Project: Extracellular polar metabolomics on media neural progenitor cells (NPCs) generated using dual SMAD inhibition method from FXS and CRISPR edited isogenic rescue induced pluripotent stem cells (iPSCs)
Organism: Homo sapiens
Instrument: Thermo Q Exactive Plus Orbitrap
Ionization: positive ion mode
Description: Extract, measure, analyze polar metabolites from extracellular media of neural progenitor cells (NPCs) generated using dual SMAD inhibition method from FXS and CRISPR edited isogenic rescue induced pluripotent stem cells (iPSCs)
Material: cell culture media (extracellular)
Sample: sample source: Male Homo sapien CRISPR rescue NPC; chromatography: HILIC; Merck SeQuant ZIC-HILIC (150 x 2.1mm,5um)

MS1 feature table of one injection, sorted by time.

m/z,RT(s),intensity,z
259.190,540,4.6e4,-
146.027,541,4.3e5,-
235.996,541,1.6e5,-
255.046,541,8.0e4,-
172.144,541,6.3e4,-
278.247,541,5.8e4,-
276.118,543,2.1e5,-
221.003,543,1.1e5,-
320.034,543,6.8e4,-
313.175,543,4.1e4,-
147.055,543,3.7e4,-
298.052,544,1.9e5,-
132.987,544,7.1e4,-
192.138,544,6.1e4,-
452.880,544,6.0e4,-
124.041,546,1.5e5,-
133.061,546,5.1e4,-
194.092,547,8.9e4,-
126.066,547,6.6e4,-
218.092,547,5.0e4,-
148.144,547,4.4e4,-
198.080,549,1.2e5,-
159.091,549,9.3e4,-
343.200,549,5.4e4,-
150.055,549,4.9e4,-
180.149,550,5.7e4,-
137.984,550,5.7e4,-
156.990,550,5.1e4,-
154.053,552,7.5e4,-
202.155,552,6.4e4,-
138.091,552,5.7e4,-
133.133,552,5.5e4,-
128.126,552,4.7e4,-
167.118,553,1.6e5,-
149.107,553,7.1e4,-
117.139,553,5.5e4,-
235.080,553,4.0e4,-
328.207,554,5.7e4,-
182.129,556,2.4e5,-
73.077,556,2.1e5,-
